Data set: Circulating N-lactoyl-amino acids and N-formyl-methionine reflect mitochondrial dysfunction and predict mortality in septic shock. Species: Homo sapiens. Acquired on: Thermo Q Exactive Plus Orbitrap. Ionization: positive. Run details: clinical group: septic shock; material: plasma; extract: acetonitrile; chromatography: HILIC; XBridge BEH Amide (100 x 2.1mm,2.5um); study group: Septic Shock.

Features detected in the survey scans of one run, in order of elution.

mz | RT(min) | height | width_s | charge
403.142 | 5.16 | 2.7e5 | 14 | -
264.570 | 5.16 | 2.5e5 | 7 | -
360.150 | 5.16 | 2.4e5 | 5 | -
144.982 | 5.16 | 2.3e5 | 26 | -
169.080 | 5.16 | 2.3e5 | 7 | -
119.049 | 5.16 | 2.2e5 | 9 | -
175.071 | 5.16 | 2.1e5 | 6 | -
483.127 | 5.16 | 2.1e5 | 17 | -
239.106 | 5.16 | 2.0e5 | 9 | -
85.040 | 5.16 | 1.8e5 | 85 | -
133.032 | 5.16 | 1.8e5 | 9 | -
794.888 | 5.16 | 1.6e5 | 8 | -
305.186 | 5.16 | 1.4e5 | 9 | -
184.133 | 5.16 | 1.4e5 | 6 | -
113.035 | 5.16 | 1.2e5 | 9 | -
337.143 | 5.16 | 1.1e5 | 14 | -
246.145 | 5.16 | 1.1e5 | 6 | -
95.049 | 5.16 | 9.1e4 | 12 | -
160.061 | 5.16 | 9.1e4 | 6 | -
99.044 | 5.16 | 8.9e4 | 7 | -
418.157 | 5.16 | 8.6e4 | 10 | -
415.133 | 5.16 | 7.9e4 | 8 | -
206.122 | 5.16 | 7.7e4 | 5 | -
386.146 | 5.16 | 6.7e4 | 6 | -
392.166 | 5.16 | 6.6e4 | 7 | -
167.090 | 5.16 | 6.1e4 | 8 | -
436.036 | 5.18 | 1.3e6 | 6 | -
469.973 | 5.18 | 9.4e5 | 5 | -
342.140 | 5.18 | 9.2e5 | 6 | -
249.067 | 5.18 | 6.0e5 | 6 | -
393.129 | 5.18 | 6.0e5 | 5 | -
162.076 | 5.18 | 5.7e5 | 10 | -
151.070 | 5.18 | 5.5e5 | 7 | -
114.055 | 5.18 | 4.0e5 | 12 | -
269.074 | 5.18 | 3.6e5 | 6 | -
168.096 | 5.18 | 3.3e5 | 10 | -
201.044 | 5.18 | 2.7e5 | 39 | -
497.128 | 5.18 | 2.5e5 | 5 | -
126.012 | 5.18 | 2.2e5 | 5 | -
185.104 | 5.18 | 2.2e5 | 5 | -
340.113 | 5.18 | 1.8e5 | 5 | -
111.020 | 5.18 | 1.7e5 | 7 | -
133.059 | 5.18 | 1.6e5 | 7 | -
339.038 | 5.18 | 1.6e5 | 8 | -
109.029 | 5.18 | 1.5e5 | 8 | -
118.065 | 5.18 | 1.0e5 | 7 | -
591.314 | 5.18 | 1.0e5 | 12 | -
325.113 | 5.18 | 9.6e4 | 5 | -
267.134 | 5.18 | 9.5e4 | 7 | -
146.980 | 5.18 | 9.4e4 | 14 | -
128.107 | 5.18 | 8.4e4 | 18 | -
402.146 | 5.18 | 7.0e4 | 5 | -
133.097 | 5.18 | 6.4e4 | 13 | -
100.039 | 5.18 | 5.9e4 | 16 | -
172.072 | 5.18 | 5.9e4 | 11 | -
246.170 | 5.20 | 2.7e5 | 5 | -
224.059 | 5.20 | 1.7e5 | 3 | -
163.042 | 5.20 | 1.1e5 | 5 | -
132.066 | 5.21 | 1.1e6 | 5 | -
128.071 | 5.21 | 9.9e5 | 3 | -
80.050 | 5.21 | 6.8e5 | 13 | -
254.089 | 5.21 | 4.5e5 | 7 | -
145.097 | 5.21 | 3.7e5 | 6 | -
281.113 | 5.21 | 2.9e5 | 5 | -
80.948 | 5.21 | 2.9e5 | 10 | -
363.069 | 5.21 | 2.8e5 | 6 | -
574.084 | 5.21 | 2.8e5 | 5 | -
309.106 | 5.21 | 2.4e5 | 5 | -
257.074 | 5.21 | 2.0e5 | 5 | -
188.092 | 5.21 | 2.0e5 | 12 | -
105.068 | 5.21 | 2.0e5 | 5 | -
390.106 | 5.21 | 1.7e5 | 10 | -
180.069 | 5.21 | 1.7e5 | 6 | -
232.118 | 5.21 | 1.6e5 | 3 | -
541.083 | 5.21 | 1.1e5 | 10 | -
224.095 | 5.21 | 1.1e5 | 17 | -
258.119 | 5.21 | 9.6e4 | 7 | -
304.158 | 5.21 | 9.4e4 | 7 | -
270.156 | 5.21 | 8.1e4 | 5 | -
330.098 | 5.21 | 7.2e4 | 7 | -
470.265 | 5.21 | 6.9e4 | 9 | -
164.092 | 5.23 | 6.1e5 | 7 | -
254.100 | 5.23 | 3.8e5 | 5 | -
267.120 | 5.23 | 3.5e5 | 9 | -
283.140 | 5.23 | 3.1e5 | 5 | -
307.026 | 5.23 | 1.5e5 | 7 | -
202.069 | 5.23 | 1.4e5 | 6 | -
313.046 | 5.23 | 9.2e4 | 6 | -
344.134 | 5.25 | 1.2e6 | 6 | 1
146.093 | 5.25 | 8.1e5 | 6 | -
202.082 | 5.25 | 7.7e5 | 5 | -
302.121 | 5.25 | 7.5e5 | 4 | -
366.116 | 5.25 | 7.3e5 | 5 | -
191.103 | 5.25 | 5.8e5 | 5 | -
240.062 | 5.25 | 5.3e5 | 5 | -
372.136 | 5.25 | 4.7e5 | 7 | -
343.064 | 5.25 | 3.9e5 | 5 | -
190.107 | 5.25 | 2.9e5 | 8 | -
81.045 | 5.25 | 2.8e5 | 6 | -
208.118 | 5.25 | 1.4e5 | 6 | -
249.085 | 5.25 | 1.3e5 | 14 | -
189.124 | 5.25 | 1.3e5 | 4 | -
116.107 | 5.25 | 8.9e4 | 19 | -
82.065 | 5.25 | 5.9e4 | 6 | -
208.064 | 5.25 | 5.9e4 | 5 | -
246.091 | 5.27 | 1.3e6 | 4 | -
205.119 | 5.27 | 8.7e5 | 6 | -
413.142 | 5.27 | 7.9e5 | 6 | -
350.154 | 5.27 | 7.3e5 | 6 | -
191.018 | 5.27 | 5.8e5 | 6 | -
308.141 | 5.27 | 5.1e5 | 5 | -
334.140 | 5.27 | 4.7e5 | 5 | -
229.088 | 5.27 | 4.2e5 | 5 | -
258.109 | 5.27 | 2.7e5 | 5 | -
147.113 | 5.27 | 2.5e5 | 9 | -
302.142 | 5.27 | 2.5e5 | 4 | -
471.260 | 5.27 | 2.4e5 | 7 | 1
265.105 | 5.27 | 2.4e5 | 8 | -
208.100 | 5.27 | 1.4e5 | 5 | -
227.139 | 5.27 | 1.2e5 | 7 | -
110.060 | 5.27 | 1.2e5 | 8 | -
194.102 | 5.27 | 1.2e5 | 15 | -
149.100 | 5.27 | 1.1e5 | 8 | -
270.121 | 5.27 | 1.1e5 | 4 | -
358.222 | 5.27 | 9.8e4 | 5 | -
161.038 | 5.27 | 8.4e4 | 5 | -
117.077 | 5.27 | 8.1e4 | 6 | -
98.071 | 5.27 | 7.3e4 | 9 | -
124.039 | 5.27 | 7.0e4 | 12 | -
232.044 | 5.27 | 6.3e4 | 5 | -
136.062 | 5.27 | 6.1e4 | 8 | -
119.086 | 5.27 | 5.1e4 | 13 | -
245.161 | 5.29 | 5.5e5 | 6 | -
337.064 | 5.29 | 3.8e5 | 5 | -
100.076 | 5.29 | 3.4e5 | 13 | -
210.062 | 5.29 | 2.6e5 | 5 | -
227.128 | 5.29 | 2.6e5 | 6 | -
245.139 | 5.29 | 2.1e5 | 5 | -
227.103 | 5.29 | 1.6e5 | 14 | -
262.165 | 5.29 | 1.3e5 | 6 | -
252.143 | 5.29 | 1.3e5 | 7 | -
213.123 | 5.29 | 1.1e5 | 6 | -
503.279 | 5.29 | 8.9e4 | 7 | -
255.145 | 5.29 | 8.8e4 | 5 | -
275.074 | 5.29 | 8.6e4 | 6 | -
139.098 | 5.29 | 8.3e4 | 7 | -
172.097 | 5.29 | 6.1e4 | 11 | -
295.129 | 5.31 | 1.1e6 | 5 | -
120.066 | 5.31 | 8.0e5 | 7 | -
267.109 | 5.31 | 5.2e5 | 5 | -
388.074 | 5.31 | 4.5e5 | 7 | -
432.065 | 5.31 | 2.7e5 | 7 | -
226.155 | 5.31 | 9.9e4 | 6 | -
216.098 | 5.31 | 8.6e4 | 7 | -
527.075 | 5.31 | 8.5e4 | 5 | -
176.128 | 5.31 | 8.1e4 | 6 | -
72.044 | 5.31 | 6.6e4 | 12 | -
153.066 | 5.31 | 5.2e4 | 9 | -
233.063 | 5.33 | 8.2e5 | 7 | -
213.000 | 5.33 | 7.9e5 | 4 | -
117.066 | 5.33 | 7.1e5 | 6 | -
215.139 | 5.33 | 6.1e5 | 20 | -
119.073 | 5.33 | 5.8e5 | 6 | -
194.118 | 5.33 | 4.7e5 | 39 | 1
381.028 | 5.33 | 4.6e5 | 4 | -
75.055 | 5.33 | 2.5e5 | 13 | -
76.076 | 5.33 | 2.3e5 | 9 | -
218.081 | 5.33 | 2.2e5 | 5 | -
396.039 | 5.33 | 1.9e5 | 8 | -
125.071 | 5.33 | 1.6e5 | 21 | -
104.992 | 5.33 | 9.9e4 | 9 | -
187.144 | 5.33 | 8.0e4 | 9 | -
101.071 | 5.33 | 7.0e4 | 9 | -
170.093 | 5.33 | 6.7e4 | 8 | -
166.086 | 5.35 | 1.0e6 | 4 | -
160.097 | 5.35 | 8.3e5 | 5 | 1
279.048 | 5.35 | 3.9e5 | 8 | -
93.065 | 5.35 | 2.8e5 | 6 | -
159.077 | 5.35 | 2.3e5 | 5 | -
78.029 | 5.35 | 2.1e5 | 5 | -
117.103 | 5.35 | 1.1e5 | 7 | -
353.255 | 5.35 | 1.0e5 | 5 | -
342.191 | 5.35 | 8.1e4 | 5 | -
176.092 | 5.35 | 5.7e4 | 6 | -
245.107 | 5.37 | 1.1e6 | 5 | -
273.108 | 5.37 | 4.1e5 | 5 | -
173.129 | 5.37 | 6.5e4 | 6 | -
283.063 | 5.39 | 8.4e5 | 5 | -
181.037 | 5.39 | 6.1e5 | 4 | -
203.139 | 5.39 | 2.7e5 | 6 | -
78.956 | 5.39 | 2.5e5 | 6 | -
382.860 | 5.39 | 8.7e4 | 7 | -
179.982 | 5.41 | 8.9e5 | 5 | -
268.142 | 5.41 | 6.3e5 | 5 | -
244.948 | 5.41 | 4.8e5 | 11 | -
120.966 | 5.41 | 4.4e5 | 11 | -
198.053 | 5.41 | 3.8e5 | 5 | -
158.021 | 5.41 | 3.1e5 | 5 | -
242.079 | 5.41 | 2.5e5 | 5 | -
191.982 | 5.41 | 2.0e5 | 5 | -
414.744 | 5.41 | 1.8e5 | 5 | -
200.068 | 5.41 | 1.6e5 | 5 | -
314.845 | 5.41 | 1.5e5 | 7 | -
378.786 | 5.41 | 1.4e5 | 5 | -
199.084 | 5.41 | 9.4e4 | 5 | -
338.832 | 5.41 | 8.7e4 | 8 | -
267.111 | 5.43 | 1.0e6 | 14 | -
182.058 | 5.43 | 6.8e5 | 6 | -
256.982 | 5.43 | 6.7e5 | 7 | -
332.817 | 5.43 | 5.4e5 | 15 | -
136.931 | 5.43 | 4.8e5 | 12 | -
263.003 | 5.43 | 4.6e5 | 5 | -
166.951 | 5.43 | 3.4e5 | 10 | -
279.111 | 5.43 | 3.1e5 | 6 | -
632.760 | 5.43 | 2.9e5 | 15 | -
608.718 | 5.43 | 2.8e5 | 14 | -
220.942 | 5.43 | 2.6e5 | 13 | -
136.951 | 5.43 | 2.6e5 | 15 | -
232.074 | 5.43 | 1.9e5 | 7 | -
414.762 | 5.43 | 1.9e5 | 16 | -
114.893 | 5.43 | 1.8e5 | 15 | -
534.786 | 5.43 | 1.7e5 | 13 | -
572.742 | 5.43 | 1.7e5 | 6 | -
124.923 | 5.43 | 1.6e5 | 14 | -
138.947 | 5.43 | 1.5e5 | 8 | -
634.740 | 5.43 | 1.4e5 | 5 | -
212.956 | 5.43 | 1.2e5 | 7 | -
476.763 | 5.43 | 1.1e5 | 7 | -
658.705 | 5.43 | 1.1e5 | 5 | -
402.098 | 5.43 | 8.6e4 | 6 | -
180.872 | 5.45 | 1.2e6 | 16 | -
374.809 | 5.45 | 1.1e6 | 15 | -
122.925 | 5.45 | 9.1e5 | 14 | -
472.786 | 5.45 | 8.8e5 | 15 | -
414.897 | 5.45 | 8.0e5 | 12 | -
136.947 | 5.45 | 7.8e5 | 14 | -
276.851 | 5.45 | 6.1e5 | 15 | -
630.782 | 5.45 | 5.9e5 | 14 | -
234.930 | 5.45 | 5.9e5 | 8 | -
220.902 | 5.45 | 5.7e5 | 13 | -
532.806 | 5.45 | 5.6e5 | 7 | -
194.905 | 5.45 | 5.2e5 | 15 | -
512.874 | 5.45 | 5.0e5 | 7 | -
668.737 | 5.45 | 4.9e5 | 7 | -
136.932 | 5.45 | 4.7e5 | 10 | -
428.796 | 5.45 | 4.6e5 | 15 | -
294.880 | 5.45 | 4.4e5 | 13 | -
376.807 | 5.45 | 4.4e5 | 15 | -
804.672 | 5.45 | 4.2e5 | 6 | -
136.958 | 5.45 | 4.2e5 | 10 | -
274.910 | 5.45 | 4.2e5 | 8 | -
474.784 | 5.45 | 4.0e5 | 7 | -
356.855 | 5.45 | 3.8e5 | 8 | -
586.812 | 5.45 | 3.8e5 | 7 | -
570.762 | 5.45 | 3.6e5 | 7 | -
632.782 | 5.45 | 3.5e5 | 7 | -
610.851 | 5.45 | 3.3e5 | 6 | -
766.715 | 5.45 | 3.3e5 | 7 | 1
474.803 | 5.45 | 3.2e5 | 12 | -
432.851 | 5.45 | 3.0e5 | 13 | -
234.933 | 5.45 | 2.9e5 | 13 | -
138.933 | 5.45 | 2.9e5 | 14 | -
706.695 | 5.45 | 2.8e5 | 7 | 1
109.917 | 5.45 | 2.7e5 | 15 | -
416.895 | 5.45 | 2.7e5 | 8 | -
688.721 | 5.45 | 2.6e5 | 9 | -
526.773 | 5.45 | 2.3e5 | 8 | -
670.758 | 5.45 | 2.1e5 | 10 | -
434.849 | 5.45 | 2.1e5 | 12 | -
637.740 | 5.45 | 2.0e5 | 8 | -
610.717 | 5.45 | 1.9e5 | 14 | -
514.873 | 5.45 | 1.9e5 | 7 | -
572.761 | 5.45 | 1.8e5 | 13 | -
534.805 | 5.45 | 1.8e5 | 14 | -
234.898 | 5.45 | 1.7e5 | 10 | -
572.780 | 5.45 | 1.6e5 | 12 | -
416.856 | 5.45 | 1.5e5 | 9 | -
178.865 | 5.45 | 1.4e5 | 13 | -
632.803 | 5.45 | 1.2e5 | 12 | -
338.870 | 5.45 | 9.7e4 | 5 | -
516.831 | 5.45 | 9.3e4 | 6 | -
536.785 | 5.45 | 7.2e4 | 5 | -
532.845 | 5.47 | 1.1e6 | 7 | 1
630.823 | 5.47 | 8.6e5 | 5 | -
862.715 | 5.47 | 8.5e5 | 7 | 1
318.879 | 5.47 | 8.1e5 | 10 | -
434.868 | 5.47 | 8.0e5 | 12 | -
822.780 | 5.47 | 8.0e5 | 6 | -
824.779 | 5.47 | 6.9e5 | 6 | -
960.692 | 5.47 | 6.3e5 | 7 | -
214.084 | 5.47 | 6.2e5 | 6 | -
283.916 | 5.47 | 5.7e5 | 6 | -
584.815 | 5.47 | 5.4e5 | 12 | -
112.896 | 5.47 | 5.3e5 | 15 | -
84.911 | 5.47 | 5.1e5 | 15 | -
121.923 | 5.47 | 4.0e5 | 14 | -
920.757 | 5.47 | 3.9e5 | 5 | -
376.825 | 5.47 | 3.6e5 | 13 | -
138.933 | 5.47 | 3.1e5 | 8 | -
736.714 | 5.47 | 3.1e5 | 5 | 1
687.725 | 5.47 | 3.0e5 | 5 | -
716.748 | 5.47 | 3.0e5 | 5 | 1
618.770 | 5.47 | 2.9e5 | 6 | -
94.933 | 5.47 | 2.7e5 | 16 | -
670.738 | 5.47 | 2.4e5 | 12 | -
922.755 | 5.47 | 2.4e5 | 6 | -
728.801 | 5.47 | 2.3e5 | 6 | -
686.729 | 5.47 | 2.3e5 | 8 | -
826.777 | 5.47 | 2.1e5 | 5 | -
624.750 | 5.47 | 2.1e5 | 12 | -
696.782 | 5.47 | 1.9e5 | 5 | -
638.738 | 5.47 | 1.9e5 | 6 | -
315.879 | 5.47 | 1.9e5 | 9 | -
589.747 | 5.47 | 1.7e5 | 5 | -
83.222 | 5.47 | 1.6e5 | 12 | -
454.832 | 5.47 | 1.5e5 | 14 | -
722.726 | 5.47 | 1.5e5 | 6 | -
634.762 | 5.47 | 1.3e5 | 14 | -
650.786 | 5.47 | 1.2e5 | 5 | -
121.917 | 5.47 | 1.2e5 | 10 | -
728.758 | 5.47 | 8.3e4 | 5 | -
185.939 | 5.49 | 1.3e6 | 6 | -
486.838 | 5.49 | 1.1e6 | 13 | 1
110.027 | 5.49 | 1.1e6 | 6 | -
176.868 | 5.49 | 6.0e5 | 16 | -
388.861 | 5.49 | 5.9e5 | 12 | -
320.877 | 5.49 | 2.5e5 | 8 | -
236.903 | 5.49 | 2.2e5 | 12 | -
390.859 | 5.49 | 2.1e5 | 13 | -
176.865 | 5.49 | 2.0e5 | 14 | -
434.830 | 5.49 | 1.7e5 | 14 | -
534.824 | 5.49 | 1.3e5 | 9 | -
222.900 | 5.49 | 1.3e5 | 13 | -
308.850 | 5.49 | 1.1e5 | 8 | -
276.868 | 5.49 | 1.0e5 | 10 | -
182.888 | 5.49 | 9.9e4 | 13 | -
634.784 | 5.49 | 7.8e4 | 12 | -
207.978 | 5.51 | 8.2e5 | 6 | -
756.838 | 5.51 | 4.8e5 | 5 | -
178.880 | 5.51 | 4.2e5 | 16 | -
753.829 | 5.51 | 3.8e5 | 6 | -
265.035 | 5.51 | 3.7e5 | 5 | -
98.926 | 5.51 | 2.7e5 | 17 | -
894.749 | 5.51 | 2.2e5 | 5 | -
796.773 | 5.51 | 2.2e5 | 6 | -
564.882 | 5.51 | 2.0e5 | 5 | -
755.829 | 5.51 | 1.9e5 | 5 | -
851.806 | 5.51 | 1.7e5 | 5 | -
137.818 | 5.51 | 1.6e5 | 10 | -
136.071 | 5.51 | 1.5e5 | 13 | -
662.860 | 5.51 | 1.5e5 | 5 | -
308.887 | 5.51 | 1.4e5 | 6 | -
180.878 | 5.51 | 1.3e5 | 12 | -
490.834 | 5.51 | 1.1e5 | 12 | -
176.889 | 5.51 | 1.0e5 | 9 | -
390.947 | 5.53 | 1.3e6 | 5 | -
687.889 | 5.53 | 1.3e6 | 5 | -
491.935 | 5.53 | 1.1e6 | 5 | -
589.911 | 5.53 | 1.1e6 | 5 | -
224.943 | 5.53 | 1.1e6 | 6 | -
404.866 | 5.53 | 1.0e6 | 6 | -
464.906 | 5.53 | 9.3e5 | 5 | -
401.856 | 5.53 | 9.2e5 | 6 | -
221.933 | 5.53 | 8.2e5 | 6 | -
395.955 | 5.53 | 7.8e5 | 3 | -
461.896 | 5.53 | 7.8e5 | 6 | -
660.863 | 5.53 | 7.8e5 | 7 | -
690.899 | 5.53 | 7.5e5 | 3 | -
297.979 | 5.53 | 7.4e5 | 3 | -
689.889 | 5.53 | 6.8e5 | 5 | -
684.879 | 5.53 | 6.1e5 | 5 | -
586.901 | 5.53 | 6.0e5 | 5 | -
303.879 | 5.53 | 5.3e5 | 5 | -
306.889 | 5.53 | 5.2e5 | 6 | -
77.927 | 5.53 | 5.1e5 | 14 | -
398.966 | 5.53 | 4.9e5 | 5 | -
321.909 | 5.53 | 4.8e5 | 5 | -
324.918 | 5.53 | 4.6e5 | 5 | -
591.910 | 5.53 | 4.3e5 | 5 | -
366.912 | 5.53 | 4.2e5 | 6 | -
502.843 | 5.53 | 4.1e5 | 6 | -
698.797 | 5.53 | 4.1e5 | 6 | -
499.833 | 5.53 | 4.0e5 | 6 | -
488.924 | 5.53 | 3.8e5 | 5 | -
406.864 | 5.53 | 3.6e5 | 6 | -
403.854 | 5.53 | 3.5e5 | 5 | -
695.786 | 5.53 | 3.3e5 | 6 | -
363.901 | 5.53 | 3.3e5 | 6 | -
136.921 | 5.53 | 3.3e5 | 12 | -
172.973 | 5.53 | 3.1e5 | 3 | -
226.942 | 5.53 | 3.0e5 | 3 | -
559.854 | 5.53 | 2.9e5 | 7 | -
332.911 | 5.53 | 2.7e5 | 8 | -
518.875 | 5.53 | 2.7e5 | 6 | -
660.838 | 5.53 | 2.6e5 | 6 | -
420.897 | 5.53 | 2.6e5 | 6 | -
597.810 | 5.53 | 2.5e5 | 6 | -
562.863 | 5.53 | 2.5e5 | 6 | -
223.932 | 5.53 | 2.4e5 | 5 | -
758.839 | 5.53 | 2.4e5 | 5 | -
